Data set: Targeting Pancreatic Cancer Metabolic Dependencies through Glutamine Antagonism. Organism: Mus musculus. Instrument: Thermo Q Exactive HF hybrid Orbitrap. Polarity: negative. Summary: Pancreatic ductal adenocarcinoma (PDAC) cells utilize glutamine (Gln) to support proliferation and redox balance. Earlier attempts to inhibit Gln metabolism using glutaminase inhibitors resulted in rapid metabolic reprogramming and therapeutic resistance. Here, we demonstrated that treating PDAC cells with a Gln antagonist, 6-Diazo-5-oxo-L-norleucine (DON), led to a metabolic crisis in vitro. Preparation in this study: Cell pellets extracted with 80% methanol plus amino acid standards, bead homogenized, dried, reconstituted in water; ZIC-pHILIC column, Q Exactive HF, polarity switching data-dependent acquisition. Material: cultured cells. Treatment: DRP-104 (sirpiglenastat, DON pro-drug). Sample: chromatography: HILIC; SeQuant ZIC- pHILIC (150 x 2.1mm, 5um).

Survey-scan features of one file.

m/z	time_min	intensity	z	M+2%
77.9684	21.59	3.5e4	-	-
121.8948	21.59	2.9e4	-	-
165.0185	21.61	8.7e4	-	-
121.8937	21.61	3.1e4	-	-
74.0236	21.61	2.8e4	-	-
96.9761	21.63	1.6e5	-	-
94.9626	21.63	1.3e5	-	-
91.0050	21.63	4.6e4	-	-
166.0140	21.63	3.2e4	-	-
128.0352	21.65	4.7e4	-	-
172.9989	21.70	7.1e4	-	-
91.0369	21.70	5.4e4	-	-
154.9111	21.72	3.4e4	-	-
77.9685	21.74	3.7e4	-	-
121.8964	21.74	3.1e4	-	-
94.9629	21.79	1.3e5	-	-
94.9966	21.79	1.0e5	-	-
91.0054	21.79	5.2e4	-	-
154.9121	21.79	2.9e4	-	-
172.9973	21.83	5.6e4	-	-
170.0201	21.83	4.0e4	-	-
94.9960	21.86	1.2e5	-	-
94.9624	21.86	1.1e5	-	-
128.0350	21.86	4.8e4	-	-
91.0050	21.86	4.2e4	-	-
174.9462	21.90	5.8e4	-	-
168.0494	21.90	2.8e4	-	-
94.9629	21.92	1.1e5	-	-
94.9967	21.92	9.6e4	-	-
127.9832	21.92	4.3e4	-	-
91.0055	21.92	4.3e4	-	-
167.0566	21.92	3.3e4	-	-
76.9569	21.92	2.8e4	-	-
154.9121	21.92	2.7e4	-	-
77.9684	21.95	3.8e4	-	-
76.9813	21.95	3.2e4	-	-
166.0927	21.95	3.0e4	-	-
154.9818	21.95	3.0e4	-	-
121.8956	21.95	2.9e4	-	-
134.8643	21.97	3.1e4	-	-
139.0059	22.01	1.3e5	-	-
156.9427	22.04	5.4e4	-	-
204.9124	22.04	4.0e4	-	-
170.0200	22.04	3.6e4	-	-
140.9767	22.04	3.0e4	-	-
77.9684	22.08	4.1e4	1	-
127.9835	22.08	3.7e4	-	-
94.9625	22.13	1.2e5	-	-
127.9825	22.15	5.1e4	-	-
166.0142	22.15	3.4e4	-	-
168.0493	22.15	2.7e4	-	-
158.9432	22.17	5.8e4	-	-
121.8943	22.17	2.9e4	-	-
172.9978	22.20	7.0e4	-	-
134.9719	22.20	5.0e4	-	-
91.0365	22.20	4.9e4	-	-
93.0176	22.20	4.1e4	-	-
77.9684	22.20	4.1e4	-	-
154.9809	22.20	3.3e4	-	-
121.8966	22.20	3.0e4	-	-
94.9964	22.22	1.3e5	-	-
172.9171	22.22	5.4e4	-	-
91.0057	22.22	3.9e4	-	-
170.0200	22.22	3.8e4	-	-
114.9351	22.24	1.8e5	-	-
172.9993	22.26	6.0e4	-	-
91.0370	22.26	4.3e4	-	-
127.9835	22.26	3.8e4	-	-
128.0359	22.26	3.5e4	-	-
166.0931	22.26	2.9e4	-	-
154.9821	22.26	2.7e4	-	-
94.9629	22.29	1.3e5	-	-
156.9428	22.31	5.2e4	-	-
194.9390	22.33	5.8e4	-	-
94.9961	22.35	1.3e5	-	-
172.9978	22.35	7.1e4	-	-
91.0365	22.35	4.8e4	-	-
166.0918	22.35	3.4e4	-	-
154.9810	22.35	3.3e4	-	-
76.9810	22.35	3.1e4	-	-
121.8940	22.35	2.8e4	-	-
114.9351	22.40	1.8e5	-	-
206.0460	22.40	4.4e4	-	-
172.9155	22.42	6.8e4	-	-
154.9111	22.42	3.1e4	-	-
76.9565	22.42	3.0e4	-	-
155.9460	22.44	6.7e4	-	-
168.0496	22.44	3.0e4	-	-
158.9430	22.47	4.4e4	-	-
111.0074	22.47	2.9e4	-	-
168.0490	22.47	2.8e4	-	-
406.9013	22.49	6.9e4	-	-
172.9991	22.49	6.3e4	-	-
94.9627	22.53	1.3e5	-	-
127.9830	22.53	5.2e4	-	-
174.9462	22.53	4.5e4	-	-
77.9684	22.53	4.1e4	-	-
76.9566	22.53	3.2e4	-	-
170.0199	22.53	3.2e4	-	-
121.8949	22.53	2.9e4	-	-
